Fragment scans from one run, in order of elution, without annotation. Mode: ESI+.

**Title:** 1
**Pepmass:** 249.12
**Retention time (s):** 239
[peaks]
135.9394=3.93
175.0038=4.58
187.1215=5.26
188.1071=4.28
189.0394=10.60
190.0760=6.67
191.0286=8.78
192.0225=3.60
202.9458=17.36
204.0688=9.14
205.1327=11.40
205.9834=7.62
207.0522=11.54
213.0565=5.25
216.9510=3.52
220.1064=3.74
221.1813=11.31
222.0765=4.42
230.0874=15.82
231.0810=100.00
232.1087=14.83
233.0925=3.86
$$$$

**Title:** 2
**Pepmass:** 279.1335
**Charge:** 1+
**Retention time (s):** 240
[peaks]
164.0597=3.99
179.9904=3.72
181.9418=7.29
192.0637=3.91
196.1500=5.15
205.9847=7.06
208.1797=4.47
217.9629=6.99
219.1952=4.52
220.0412=18.36
221.1012=5.10
234.1180=29.35
234.9698=4.93
236.0581=16.67
238.1298=6.92
244.1489=8.44
248.1458=4.99
252.1317=10.57
261.1568=5.30
262.0522=100.00
263.0974=25.73
265.0391=3.75
$$$$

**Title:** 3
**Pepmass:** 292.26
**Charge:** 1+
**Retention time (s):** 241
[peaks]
128.0323=87.55
129.0432=59.03
202.2042=3.99
218.1604=5.84
219.1506=4.45
228.1645=4.79
230.0772=8.80
231.0425=5.45
232.1716=8.19
234.1712=4.13
246.0971=22.02
247.2346=10.68
248.1619=15.72
249.1502=8.75
250.1861=13.23
256.1308=13.64
257.1141=5.35
260.1454=5.16
263.2471=3.74
264.0065=11.07
274.0422=100.00
275.0338=54.98
$$$$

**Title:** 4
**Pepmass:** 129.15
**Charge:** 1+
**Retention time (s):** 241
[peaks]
54.9836=1.51
58.9727=2.53
66.9402=5.41
68.9028=6.02
69.8854=1.86
72.0351=1.74
72.9363=1.58
82.9034=96.24
83.9297=27.96
84.8849=3.07
86.9309=63.27
87.9716=29.63
96.9328=18.12
99.0570=3.80
101.0050=23.94
101.9611=22.27
110.9767=100.00
111.9344=61.28
$$$$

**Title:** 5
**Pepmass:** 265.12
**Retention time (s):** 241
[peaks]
162.9727=2.99
177.1397=1.88
177.9847=2.33
179.1498=1.81
187.0324=1.93
191.0734=2.81
201.1369=1.62
203.0632=3.56
205.1878=3.72
206.0548=3.64
218.2400=1.76
219.0535=12.49
220.1144=4.70
221.0225=12.00
223.0568=5.71
228.9198=3.45
230.0877=1.75
233.0332=2.70
235.1533=2.86
237.1172=6.11
247.0884=100.00
248.0202=11.08
$$$$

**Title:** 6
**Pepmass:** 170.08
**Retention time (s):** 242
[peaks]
59.9232=4.43
82.0099=5.62
86.0919=2.02
96.0161=2.35
97.9010=2.35
99.9761=1.72
109.0080=2.04
109.9314=13.90
110.9502=13.27
112.0050=3.92
113.9224=2.29
123.9496=12.89
124.9408=6.53
126.0133=6.76
127.0044=3.73
128.0096=84.72
128.9611=3.38
138.0200=2.84
139.9860=3.37
142.0072=19.73
152.0300=100.00
153.0339=15.56
$$$$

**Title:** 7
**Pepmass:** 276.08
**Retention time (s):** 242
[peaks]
186.1746=4.95
196.0088=4.22
204.0890=6.42
205.0635=4.00
212.1441=3.72
214.1109=6.56
216.1191=10.16
216.9898=6.99
218.1167=5.77
220.1076=6.77
229.1499=4.29
230.0983=26.03
231.0231=12.19
232.1740=21.90
233.1800=5.87
234.2874=3.98
240.2656=12.35
248.1481=17.83
257.2180=19.81
258.0865=100.00
259.1067=20.06
266.9235=5.07
$$$$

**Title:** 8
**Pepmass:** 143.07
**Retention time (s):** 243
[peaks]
58.9023=1.19
59.9432=3.29
68.9435=3.06
81.8839=2.13
82.9027=3.97
84.9760=1.29
86.0133=2.25
86.9261=2.99
96.8818=23.90
97.9365=2.93
98.9487=3.55
100.0469=7.43
100.9435=13.00
101.9070=28.54
110.9979=30.57
115.0242=12.67
124.8879=100.00
126.0340=3.88
127.9985=1.14
$$$$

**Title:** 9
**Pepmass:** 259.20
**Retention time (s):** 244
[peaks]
94.0916=2.62
111.9707=100.00
129.9358=3.82
171.1678=6.05
172.1405=4.51
181.9946=2.85
189.0403=7.62
199.1327=3.42
200.1367=11.19
213.0815=7.87
214.0345=4.87
215.1622=5.30
216.2124=6.60
217.1183=3.92
223.1576=2.51
227.2681=2.63
231.2083=11.20
232.1608=2.36
240.1205=3.78
241.1005=45.39
242.0996=11.31
250.2596=2.39
$$$$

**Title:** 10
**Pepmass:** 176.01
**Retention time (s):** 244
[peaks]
73.8932=9.70
88.9427=5.98
98.0841=4.31
115.9134=20.58
117.9676=3.91
127.0673=9.36
130.0277=37.08
130.9035=14.29
132.1539=10.25
133.0703=10.89
134.0700=17.65
134.9741=10.38
139.8855=4.29
144.0056=25.93
146.1530=6.77
147.0082=3.90
148.1054=41.26
148.9766=3.65
157.0844=8.76
158.0455=100.00
158.9947=32.67
161.0441=6.96
$$$$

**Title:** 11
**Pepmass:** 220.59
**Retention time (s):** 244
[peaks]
89.9145=13.77
138.0839=5.19
148.0050=3.23
160.0190=3.83
161.1404=9.27
162.0634=3.65
163.1258=4.19
164.2097=3.45
174.0345=13.42
175.0193=100.00
176.0748=17.60
177.0121=16.78
178.1259=9.19
179.0117=10.67
183.9595=12.85
188.9124=4.93
192.0201=13.50
193.0274=9.50
202.0710=75.10
203.0495=41.02
204.0120=12.48
205.2532=3.72
$$$$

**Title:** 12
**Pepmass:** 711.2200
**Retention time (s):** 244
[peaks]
341.0294=6.26
353.0432=4.86
379.2151=5.18
469.3193=3.89
477.4249=7.05
536.6404=11.79
551.3011=3.89
619.1675=6.45
649.3781=4.51
665.2531=4.22
665.9495=8.80
667.2040=30.93
673.8747=4.41
675.4990=4.67
676.1767=4.02
679.6402=5.30
680.2213=4.65
692.5641=22.63
693.1733=100.00
694.0336=11.42
698.5253=5.25
702.2080=9.81
$$$$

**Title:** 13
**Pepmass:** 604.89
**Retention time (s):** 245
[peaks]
374.7288=4.86
420.9194=7.16
473.1786=5.44
497.9045=5.14
506.2515=7.63
515.2386=6.37
523.1885=8.41
525.1568=5.01
541.2935=12.34
542.4145=5.27
543.2446=10.19
550.9850=8.69
560.0233=18.38
561.2211=18.26
568.0542=9.39
568.9293=21.79
569.4449=4.89
570.1064=5.18
572.7963=5.52
586.1495=100.00
587.0680=86.67
587.8835=8.44
$$$$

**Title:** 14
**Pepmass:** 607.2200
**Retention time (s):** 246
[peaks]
295.1412=2.67
374.1687=2.95
422.1808=2.48
449.4086=2.34
473.7521=2.57
517.0262=2.51
524.9008=3.50
543.3234=4.00
544.7324=7.37
545.3736=8.35
554.7110=2.34
560.8720=10.19
563.1518=12.22
564.3874=4.36
571.1894=18.19
572.0201=4.27
574.9929=3.40
577.3292=2.64
585.8920=2.38
588.4214=2.50
589.1775=100.00
590.2983=15.08
$$$$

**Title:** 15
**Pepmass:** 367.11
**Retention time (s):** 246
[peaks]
251.0900=2.39
277.2276=2.65
278.0651=3.03
304.1036=6.27
305.1921=4.09
306.1635=7.26
307.1522=4.74
308.1560=3.31
320.1153=8.12
321.0633=11.85
322.0801=11.00
323.1740=6.95
330.1351=7.17
331.0774=9.69
332.1389=3.22
334.1849=2.77
338.1467=2.78
339.3021=3.09
348.1878=37.67
349.0993=100.00
350.1693=17.54
358.7402=2.52
$$$$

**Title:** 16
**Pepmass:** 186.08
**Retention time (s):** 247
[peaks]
98.0173=5.47
99.0919=3.81
108.9488=2.16
111.9844=1.79
115.8704=2.07
124.0209=2.21
125.9953=31.27
126.9414=8.34
128.0816=2.26
129.9422=2.53
138.0757=5.81
140.0267=11.05
141.0281=2.76
141.9655=13.16
142.9464=2.64
143.9358=29.61
151.0445=2.54
153.9492=3.14
157.9980=7.56
167.9772=100.00
169.0240=10.74
177.1749=3.76
$$$$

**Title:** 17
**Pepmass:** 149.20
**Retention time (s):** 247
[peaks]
73.8829=2.72
76.9557=2.00
87.0034=5.02
90.9906=10.97
93.1151=3.24
104.0033=13.84
106.0564=23.36
107.0582=33.44
107.9104=10.00
112.9515=1.73
116.0272=3.14
121.0858=54.74
122.0559=7.16
128.0288=9.61
130.9694=100.00
140.1421=11.06
$$$$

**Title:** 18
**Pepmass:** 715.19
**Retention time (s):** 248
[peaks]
374.1074=5.21
401.0180=6.09
449.2578=6.41
453.1382=6.66
477.8275=9.76
488.5038=10.83
542.1607=6.08
555.1651=7.97
634.7974=19.86
635.3089=12.79
651.2794=7.34
668.9626=10.06
671.1578=11.22
674.1011=7.48
678.3868=12.85
679.1010=23.73
683.5851=7.17
693.4902=12.43
696.4067=9.16
697.0368=100.00
697.8213=21.24
705.8476=6.89
$$$$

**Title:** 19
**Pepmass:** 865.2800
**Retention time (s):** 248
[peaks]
287.1940=5.96
382.2265=7.15
399.1475=7.15
400.1024=7.38
410.2032=12.21
440.2589=6.62
514.1703=8.22
520.2432=5.42
537.9167=7.88
665.4036=7.44
694.1046=15.58
716.8688=26.10
761.0082=5.25
793.7212=13.44
795.8880=8.02
802.1366=20.56
806.9666=11.35
820.7838=15.22
821.3350=5.80
829.2686=27.66
846.8892=100.00
847.7427=9.80
$$$$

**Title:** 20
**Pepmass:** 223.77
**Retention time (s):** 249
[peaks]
120.9267=8.97
138.0613=7.46
150.0067=12.41
163.0675=10.97
163.9913=15.52
165.0750=23.56
177.0481=20.89
178.0276=22.67
179.1114=15.71
180.1790=20.53
181.1126=12.18
182.0233=8.25
182.9126=7.32
187.1916=5.44
188.0423=5.69
193.1384=5.27
194.0953=6.13
194.9759=13.34
196.1396=10.85
205.0414=96.78
206.0844=100.00
206.9543=13.13
$$$$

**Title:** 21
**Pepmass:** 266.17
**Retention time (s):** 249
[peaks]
95.9910=3.37
107.8942=3.03
166.0092=3.53
174.0854=2.87
178.1407=2.37
191.9699=2.91
194.2310=3.38
201.1142=3.87
202.0513=2.99
204.1522=3.23
205.2352=2.82
206.0908=6.41
207.0644=2.87
208.1051=5.37
220.0841=19.31
221.1219=3.73
222.0618=9.42
224.1199=4.85
238.1702=11.83
248.0847=100.00
249.0985=16.21
257.0865=3.42
$$$$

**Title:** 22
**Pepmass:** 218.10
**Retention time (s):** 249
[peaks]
84.0006=5.53
125.9677=23.06
137.9778=10.69
148.1075=8.67
158.1486=18.48
160.0308=5.15
161.8698=4.77
167.9453=73.34
172.0852=25.22
173.1474=11.47
174.1147=13.46
175.0600=3.58
176.0608=32.86
176.8914=6.22
182.0389=4.79
185.9887=51.42
188.1633=8.82
190.0783=19.71
200.0608=94.53
200.8546=14.32
203.0229=5.76
218.1015=100.00
$$$$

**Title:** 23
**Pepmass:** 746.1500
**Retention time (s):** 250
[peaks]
264.2963=7.32
386.1845=8.68
431.8008=7.21
444.0820=6.65
596.3265=7.38
655.6938=8.98
666.2173=8.24
674.7195=6.35
682.1913=9.33
684.4683=6.15
686.2206=6.10
693.1953=10.74
701.3596=14.15
702.0378=13.23
702.7421=24.87
709.1737=19.81
710.0272=25.05
710.9402=8.33
727.4492=7.71
728.0599=100.00
728.8174=13.75
736.7003=11.14
$$$$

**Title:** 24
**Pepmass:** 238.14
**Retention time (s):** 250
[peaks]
114.0765=2.90
138.1021=1.07
145.9651=1.20
148.0467=2.19
155.1489=1.48
163.0095=1.49
164.1292=1.57
176.0959=3.50
178.0591=1.84
179.0478=100.00
179.9895=1.29
182.0312=1.42
186.9735=4.91
192.0990=3.24
193.0839=1.16
194.1074=1.91
196.0826=1.99
210.0874=1.98
220.0670=68.21
221.0125=4.17
222.1008=1.70
$$$$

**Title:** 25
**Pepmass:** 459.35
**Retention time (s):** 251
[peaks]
360.9171=2.36
371.0896=2.85
372.1688=2.46
379.1399=5.32
394.9165=4.02
397.2323=7.32
398.3182=2.49
399.2659=4.81
401.2173=2.77
404.9937=4.93
406.1901=3.29
413.1234=8.46
414.1411=3.16
415.1564=24.04
416.2537=4.51
417.3890=2.36
423.1158=17.16
423.9175=8.30
432.2584=2.40
441.0674=100.00
442.1328=41.82
451.0155=2.63
$$$$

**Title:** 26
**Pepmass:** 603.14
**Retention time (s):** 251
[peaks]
402.1945=5.71
472.2273=3.35
488.1567=3.41
514.2181=4.61
516.3389=3.56
540.1046=4.03
544.0939=7.44
548.9420=4.00
554.6761=4.03
555.5875=5.82
556.9838=7.26
558.3551=5.81
559.3083=10.55
566.0461=4.71
566.9737=32.40
567.8398=5.36
584.2137=30.47
585.1292=100.00
586.2577=29.83
588.5279=5.28
592.8957=4.42
594.1465=3.45
$$$$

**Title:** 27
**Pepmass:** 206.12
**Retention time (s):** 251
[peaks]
121.9742=5.16
134.1021=2.71
146.1422=7.89
148.1395=4.74
150.0073=4.32
160.0735=18.85
161.0130=6.55
162.0875=13.14
163.0350=7.71
163.9924=16.33
164.9602=5.15
166.1275=4.06
174.2001=5.00
176.0378=5.30
177.0047=3.19
178.0152=27.01
178.9437=2.64
183.1013=5.82
188.0888=100.00
188.9703=23.63
191.0109=9.33
197.1210=5.73
$$$$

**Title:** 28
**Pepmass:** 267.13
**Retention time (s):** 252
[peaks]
153.0443=2.57
177.0204=2.97
178.1877=1.94
193.1589=1.99
203.2532=2.75
205.0234=7.51
206.0720=5.12
207.1808=4.19
209.2083=3.59
211.0758=1.78
221.0277=11.41
221.8217=4.99
223.0936=11.96
224.0609=2.01
225.1665=2.76
231.0993=5.90
231.7531=3.02
235.1193=3.23
239.1723=5.62
249.0448=100.00
249.9416=15.49
258.0021=2.25
$$$$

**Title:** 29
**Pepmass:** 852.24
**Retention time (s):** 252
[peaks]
410.3438=11.46
411.0522=11.95
486.7488=13.75
519.3787=11.41
546.2381=28.56
591.2614=21.45
630.6207=20.02
632.2361=31.10
689.0486=14.29
696.3161=11.37
722.3367=15.58
727.7318=12.32
752.7964=23.33
772.4283=11.17
790.2652=12.43
792.1462=18.49
798.5071=54.05
807.5565=15.89
824.4519=16.88
833.4169=31.10
834.2189=100.00
852.2286=11.92
$$$$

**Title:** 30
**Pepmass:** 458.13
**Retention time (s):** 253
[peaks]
348.8898=3.14
367.8602=4.27
376.0955=4.07
377.9688=5.20
386.2239=4.18
394.1395=3.12
395.1318=5.99
396.3020=7.91
398.2728=3.84
412.1787=11.94
413.1745=16.22
414.0523=11.55
420.9433=4.52
422.0991=14.71
423.0107=16.35
426.3072=4.26
428.0064=3.20
429.3712=2.94
430.0867=3.59
439.1969=48.95
440.0424=100.00
441.0883=38.40
$$$$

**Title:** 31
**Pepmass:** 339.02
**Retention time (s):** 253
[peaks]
208.0748=2.51
233.2483=2.71
234.2472=2.77
249.8423=3.58
250.9211=2.76
260.2051=3.22
276.0937=5.66
277.1105=8.39
278.0903=7.76
280.1622=3.51
292.1095=7.52
293.0251=19.63
294.2056=10.09
295.0409=13.71
296.1655=2.67
302.0566=3.58
303.1330=7.49
304.2478=2.50
311.2556=2.76
320.1350=36.13
321.0485=100.00
322.0476=15.01
$$$$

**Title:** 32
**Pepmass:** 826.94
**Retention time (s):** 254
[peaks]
340.2475=14.75
377.3114=9.61
462.3048=23.32
487.1195=10.05
575.5025=13.67
613.0300=17.26
618.4721=11.34
622.8789=11.23
638.3789=14.81
672.1457=43.29
682.1604=19.56
693.2935=10.77
699.1288=35.77
717.8331=10.64
762.4922=16.60
764.4954=16.02
765.3821=26.78
782.3802=41.14
791.4150=10.20
808.1818=100.00
809.0576=79.59
810.2672=47.41
$$$$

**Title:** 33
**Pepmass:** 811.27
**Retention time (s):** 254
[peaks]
260.2462=38.79
284.3347=31.25
305.1372=35.74
544.0370=46.36
554.0892=21.85
564.0366=18.58
574.1597=41.70
578.0123=22.77
605.3429=21.34
617.1120=22.69
623.0741=21.23
696.4951=26.46
742.2555=21.81
748.5861=43.48
749.1448=29.69
752.6257=36.04
767.2672=35.52
772.9891=46.31
775.2809=100.00
792.5161=78.52
793.1874=93.70
794.1972=72.56
$$$$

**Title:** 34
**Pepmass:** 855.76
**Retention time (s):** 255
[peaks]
283.9655=9.51
387.0573=10.30
402.1501=16.10
451.3360=15.53
478.3527=17.24
481.3257=9.38
485.2304=13.72
487.4774=9.82
549.3776=18.58
558.3356=11.20
676.4410=25.63
692.9325=13.49
713.3322=15.39
776.4394=15.35
781.2374=13.98
792.9935=10.85
794.0327=17.44
807.3740=14.19
829.3824=14.00
837.0684=100.00
838.6824=12.37
839.5644=11.82
$$$$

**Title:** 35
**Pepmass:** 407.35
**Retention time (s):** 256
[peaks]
317.0703=3.45
319.1627=3.57
327.1689=6.68
334.3069=3.33
336.1884=4.14
343.2672=3.81
345.2222=7.67
346.3576=4.89
347.2085=3.89
348.2300=10.11
360.9159=7.62
362.1823=15.66
363.1426=17.77
364.0877=14.15
371.1298=16.04
372.0482=13.73
379.1612=4.55
380.2395=3.20
389.0932=100.00
390.0507=60.69
391.2771=4.41
397.7403=7.76
$$$$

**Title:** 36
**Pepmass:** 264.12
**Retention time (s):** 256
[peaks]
150.0856=5.01
188.0306=6.10
189.9767=4.03
191.0788=3.15
200.0630=5.33
202.1819=7.65
203.0268=2.67
204.0868=11.69
205.0904=3.82
206.1562=2.93
208.0785=5.57
218.0955=21.06
219.0240=6.65
220.0902=36.84
220.9641=2.60
222.0766=5.90
228.1090=6.97
231.9879=6.23
236.0253=4.85
246.0639=100.00
247.1031=12.82
249.0138=10.85
$$$$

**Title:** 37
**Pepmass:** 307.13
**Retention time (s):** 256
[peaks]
202.2276=4.21
206.2387=2.99
216.1435=4.68
217.2036=3.14
219.1017=5.88
233.1693=3.58
234.1201=3.09
244.1106=6.92
245.0340=7.32
246.2232=7.73
247.2030=8.12
260.1129=7.62
261.2019=12.23
262.1494=9.69
263.1465=21.45
264.1278=4.26
271.1248=8.26
276.9797=4.02
279.1347=5.17
288.1459=41.94
289.0329=100.00
290.1263=30.30
$$$$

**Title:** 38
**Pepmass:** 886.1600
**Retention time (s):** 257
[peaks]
294.1184=14.63
370.1405=24.10
478.0986=13.65
552.2610=11.17
556.1114=9.46
589.3109=11.86
598.5865=12.45
660.7131=13.37
696.5285=9.80
716.5869=9.53
753.6135=24.12
763.1570=17.86
792.3304=8.91
805.0842=11.45
805.6614=9.82
810.0151=13.12
827.7346=14.78
863.4940=26.97
867.0126=38.16
867.5610=15.29
868.2434=100.00
869.1527=15.32
$$$$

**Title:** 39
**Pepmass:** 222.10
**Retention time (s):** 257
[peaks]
83.8914=3.65
88.0074=2.33
101.9477=21.92
112.9252=2.20
129.8994=5.37
145.9949=2.28
146.9712=3.69
147.9994=100.00
156.0022=2.43
162.0466=4.81
164.1091=2.94
176.0292=9.19
177.0566=2.50
177.9803=3.65
179.1136=2.99
179.9604=8.90
194.0253=4.35
203.1081=6.61
204.0012=40.09
205.0293=4.73
207.0579=2.94
222.1018=26.66
$$$$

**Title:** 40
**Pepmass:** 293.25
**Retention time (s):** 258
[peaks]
128.0187=78.47
128.9350=3.36
208.1755=3.20
218.1506=2.29
219.1376=3.99
229.1202=3.39
230.2001=2.17
231.0887=5.78
232.0455=3.63
233.0824=8.97
234.0722=6.39
247.0333=10.53
248.1116=9.00
249.1599=26.73
250.1177=5.47
251.2000=5.21
257.0160=5.96
263.0493=3.44
265.1400=4.10
275.1089=100.00
276.1713=36.11
284.1170=2.94
$$$$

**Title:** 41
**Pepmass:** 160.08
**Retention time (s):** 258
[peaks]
59.8882=3.58
73.9450=1.55
86.0469=6.96
88.0048=11.94
96.0227=1.93
98.9927=3.69
100.0532=84.32
100.9242=2.10
102.0698=9.25
110.0581=1.45
114.1152=13.62
115.0428=7.83
116.0159=7.59
117.9950=12.87
118.8387=7.82
126.0753=5.36
126.8302=3.45
128.0355=15.73
132.0272=5.98
133.1132=2.29
141.9908=100.00
143.1129=7.08
$$$$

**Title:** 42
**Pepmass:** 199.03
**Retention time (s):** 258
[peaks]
80.9746=13.60
82.9184=37.16
92.9394=13.17
94.9021=17.10
97.0121=33.87
100.0171=9.28
106.8880=24.42
109.0386=8.88
110.9302=19.09
114.0299=16.62
121.0503=25.65
125.0828=12.18
128.1362=11.72
139.1065=25.20
153.0591=13.95
157.9399=38.05
163.0249=22.75
166.9043=8.76
171.1297=9.51
180.0971=21.63
181.0667=100.00
182.0674=13.99
$$$$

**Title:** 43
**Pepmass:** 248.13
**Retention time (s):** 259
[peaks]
186.0295=1.01
188.0153=2.09
188.9876=1.25
202.0862=3.82
204.0584=2.68
205.0846=1.44
206.0921=2.06
220.1909=2.12
230.0507=100.00
231.0279=4.66
$$$$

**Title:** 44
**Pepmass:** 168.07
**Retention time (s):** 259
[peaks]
71.9301=1.18
84.0676=1.29
96.1028=1.36
96.8907=1.73
98.0213=5.02
107.9140=1.60
109.0092=5.27
110.8750=1.55
111.9930=4.73
122.0323=2.27
122.9631=1.87
124.1095=5.67
124.9221=4.18
125.9694=100.00
126.9470=5.86
136.1279=2.85
137.0424=1.10
138.0076=7.79
140.0218=10.35
141.0355=1.34
149.9563=41.06
151.0050=10.74
$$$$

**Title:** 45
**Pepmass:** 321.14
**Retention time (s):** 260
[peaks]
233.1614=2.36
248.1337=2.99
248.9957=2.69
250.2151=3.90
257.1320=3.98
259.0955=8.15
260.1919=5.38
261.1427=6.87
262.1556=3.79
275.0990=13.48
276.1497=5.80
277.1880=19.70
278.1611=4.46
279.2200=3.63
285.0900=9.32
289.0183=4.10
290.1166=3.39
291.0993=10.41
293.0040=5.44
303.1103=100.00
304.0485=29.93
311.9969=6.17
$$$$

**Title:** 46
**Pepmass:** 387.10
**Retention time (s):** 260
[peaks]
282.2381=2.15
289.1159=2.44
303.1879=2.84
308.0982=3.55
313.2680=2.34
323.1234=6.50
324.3239=2.45
325.2576=4.10
326.0961=4.44
327.0808=3.56
341.0916=14.25
342.1525=3.90
343.1854=8.39
344.1938=3.40
350.8629=6.54
351.3989=9.44
352.2123=2.48
358.9509=3.37
368.2596=7.94
369.1198=100.00
370.1046=23.35
377.9298=2.47
$$$$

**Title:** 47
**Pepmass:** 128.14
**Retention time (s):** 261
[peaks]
68.9645=3.35
82.9498=100.00
83.8835=7.21
86.0018=8.29
99.9122=8.75
100.9768=3.59
109.8933=9.95
110.8782=54.46
$$$$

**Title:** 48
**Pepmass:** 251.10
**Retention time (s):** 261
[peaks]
145.9718=13.12
164.0720=3.43
189.0913=4.50
190.0515=3.18
191.0937=12.15
192.0902=3.37
193.0534=3.81
194.9676=2.70
204.1620=3.84
205.0153=20.26
206.1359=10.69
207.1319=9.57
209.1736=6.41
215.0001=11.14
219.1166=3.15
219.9998=3.69
221.2319=4.14
223.2121=7.53
232.0909=29.93
233.1130=100.00
233.9981=9.39
241.9653=3.98
$$$$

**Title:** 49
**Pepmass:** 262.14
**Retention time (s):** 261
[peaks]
137.1350=5.27
173.9942=7.78
178.0757=4.28
188.0709=6.28
189.0452=4.14
199.9460=8.38
202.0676=5.96
203.0161=5.63
216.0432=45.07
217.0815=8.62
218.0713=17.04
218.9055=9.56
219.8672=16.89
226.1353=8.39
229.1283=5.30
230.1304=7.35
233.0970=4.76
234.0076=10.96
244.0279=100.00
245.0333=32.89
247.1550=9.67
252.9109=6.12
$$$$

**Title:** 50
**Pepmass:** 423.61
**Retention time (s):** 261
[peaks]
341.2752=4.22
342.1832=3.45
349.2609=3.80
352.2059=2.78
359.2520=3.12
361.0893=7.10
361.9505=7.17
363.0774=6.13
364.0635=7.29
377.0890=9.47
378.0667=10.26
379.0226=17.13
380.1852=11.88
387.0737=11.81
387.9716=13.12
392.0692=2.76
395.1708=2.68
405.0259=100.00
406.1125=75.54
407.0802=9.14
414.0675=3.24
415.0051=3.47
$$$$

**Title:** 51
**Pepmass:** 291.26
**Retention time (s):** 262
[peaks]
128.0994=100.00
218.1685=2.13
227.1494=1.54
229.1048=1.85
230.0378=2.47
231.1820=1.34
232.1237=1.83
245.0830=6.28
246.0462=3.67
247.1591=4.27
248.1118=3.64
249.1252=1.82
255.2405=1.30
256.0079=1.45
263.2232=1.42
273.0079=22.78
274.1175=17.52
$$$$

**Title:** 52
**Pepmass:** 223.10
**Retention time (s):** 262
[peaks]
73.9822=2.70
83.9655=2.35
101.9620=26.51
102.9517=7.59
104.8739=3.27
112.8635=2.28
129.9933=4.27
146.9049=4.96
147.9992=100.00
148.9893=38.67
158.0331=2.00
162.0125=2.92
162.9621=2.37
177.0010=5.36
179.0718=2.76
179.9445=5.34
180.9818=4.84
195.1260=2.25
204.0492=14.01
205.1028=32.86
206.0456=2.52
207.2228=1.90
$$$$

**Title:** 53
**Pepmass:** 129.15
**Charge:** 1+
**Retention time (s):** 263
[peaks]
54.9247=3.22
59.0060=1.54
82.9381=100.00
83.8896=26.69
84.9682=1.01
85.9933=5.06
87.9017=29.39
93.0770=1.02
96.9220=16.84
100.0315=1.12
100.9413=14.85
102.0167=33.79
110.9232=75.19
111.9629=64.54
120.1431=2.40
$$$$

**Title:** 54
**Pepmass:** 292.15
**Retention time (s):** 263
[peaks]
128.0990=62.89
129.0036=12.18
176.1985=1.73
192.2309=2.53
202.0861=3.33
218.1971=2.68
220.1740=2.99
228.2218=2.56
230.2481=4.54
231.2104=2.68
232.0319=3.68
246.1125=9.77
247.0844=5.50
248.2377=9.80
249.0373=3.21
250.2009=4.20
256.0401=7.01
257.2129=1.71
260.1813=4.32
273.1071=3.38
274.0987=100.00
275.0247=21.97
$$$$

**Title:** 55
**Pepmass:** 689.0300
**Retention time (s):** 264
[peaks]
300.2679=6.45
375.3628=8.34
446.2858=7.88
474.2379=7.98
545.4083=7.11
575.1234=9.18
590.5107=23.08
593.2822=14.82
608.2646=6.79
610.5891=11.77
626.3798=10.60
627.1925=13.94
644.2911=23.44
645.4598=22.20
652.0306=25.12
653.0347=33.01
665.9688=24.43
668.0547=15.10
669.9892=100.00
670.8788=88.92
671.4476=38.57
673.9829=19.09
$$$$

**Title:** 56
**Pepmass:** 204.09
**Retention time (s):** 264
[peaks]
119.9688=2.98
125.9283=47.85
128.0409=2.34
134.0598=3.90
138.0135=8.54
141.0089=1.77
144.0791=6.42
154.0398=1.95
158.0511=5.28
159.1573=2.80
160.0215=6.74
160.9382=3.67
161.9266=10.86
167.9477=38.96
169.2107=2.15
172.0415=3.92
174.1277=4.36
175.1393=3.39
176.1085=16.65
186.0153=100.00
187.0244=7.30
188.9069=4.57
$$$$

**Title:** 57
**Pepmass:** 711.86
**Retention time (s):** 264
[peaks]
371.9901=8.34
395.3190=9.19
461.2293=10.33
550.7944=9.17
609.3280=11.25
623.0261=8.36
625.2783=11.08
632.0300=12.55
649.1442=11.29
650.0947=8.55
659.1171=8.07
665.4640=14.76
667.0500=11.22
668.3638=9.66
675.0073=10.70
676.2000=8.58
685.1677=7.98
686.8798=11.22
693.1344=94.34
694.1376=100.00
695.0334=12.77
702.7924=8.84
$$$$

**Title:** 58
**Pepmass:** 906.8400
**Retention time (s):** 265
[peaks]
390.3057=12.67
410.1964=8.45
465.2839=8.85
494.0688=11.21
536.2408=8.65
542.2154=11.99
552.3522=11.68
677.0078=7.92
721.1960=10.66
734.2317=10.13
740.3366=8.18
774.2338=11.70
817.3165=7.68
826.5720=13.56
851.8181=15.55
863.2628=18.66
870.1339=27.07
875.9746=25.54
888.0897=100.00
888.6044=9.14
889.2587=27.59
890.2777=10.75
$$$$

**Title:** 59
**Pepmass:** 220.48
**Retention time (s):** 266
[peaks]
108.0010=8.38
120.0189=6.82
124.0042=16.20
137.0638=5.14
151.1225=5.99
159.9844=16.32
161.0122=14.48
162.1562=11.70
163.9922=14.40
174.0748=34.20
175.0555=32.42
175.9733=17.27
177.0926=14.76
178.0135=30.75
179.0532=12.14
192.0427=25.36
193.1711=14.77
197.9457=4.30
202.0385=96.76
203.0152=100.00
204.1602=13.53
205.0285=5.64
$$$$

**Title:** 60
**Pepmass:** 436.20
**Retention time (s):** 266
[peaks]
222.0419=79.15
222.9510=6.46
334.1913=4.80
354.1503=4.39
357.1969=3.62
364.0809=24.16
373.1325=3.63
374.0266=6.11
375.1332=5.48
376.1836=3.70
390.0614=13.56
390.8431=4.62
391.3449=7.31
392.0871=15.20
400.1013=9.23
401.1143=19.60
408.2513=24.61
409.2442=10.65
417.3174=3.24
418.1245=100.00
419.0392=45.00
427.4568=4.82
$$$$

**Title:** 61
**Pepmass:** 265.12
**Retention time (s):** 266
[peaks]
121.0545=1.07
150.0406=1.01
177.1072=1.24
191.0339=2.05
193.1541=1.07
201.0841=1.46
203.2500=1.89
204.0215=1.97
205.1329=1.71
206.2292=1.94
219.0286=8.95
220.2028=2.62
221.0918=11.32
223.0684=1.54
228.9816=4.99
236.0485=1.04
237.0874=3.46
247.0368=100.00
248.0782=8.05
256.0191=1.10
256.7267=1.17
$$$$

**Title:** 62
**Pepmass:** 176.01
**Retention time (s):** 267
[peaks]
71.9523=10.27
88.9715=10.97
109.9051=2.52
114.0390=3.35
114.9442=2.70
115.8687=11.90
118.9671=2.64
130.0030=33.15
132.1313=6.65
133.0280=13.20
134.0272=11.40
135.0208=6.13
140.9006=2.47
144.1725=5.01
147.1177=14.21
147.9874=36.40
148.9196=3.67
154.9469=4.72
157.0653=24.93
157.9756=100.00
159.1507=9.94
161.1857=2.82
$$$$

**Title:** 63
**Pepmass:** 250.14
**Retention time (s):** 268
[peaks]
118.8919=2.95
161.1196=1.38
175.0340=1.44
176.0026=3.30
178.0168=2.27
188.1421=1.96
190.0413=5.94
190.9402=4.93
192.2370=2.77
204.2090=11.73
205.0944=3.87
206.1311=6.95
208.1709=2.47
214.1831=4.07
215.1973=1.92
218.1980=1.62
221.2428=1.56
222.0624=8.20
227.1586=1.56
231.0178=5.94
232.1084=100.00
233.0741=21.92
$$$$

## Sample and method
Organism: Ircinia campana
Acquired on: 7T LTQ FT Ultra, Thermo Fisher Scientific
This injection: material: seawater dissolved organic matter extract; setting: near-shore hard bottom reef; treatment: exhalent seawater; method: reverse phase LC, positive ESI, FT-ICR
Project: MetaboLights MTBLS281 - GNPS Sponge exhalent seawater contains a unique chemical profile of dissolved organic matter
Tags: Coral reef sea water
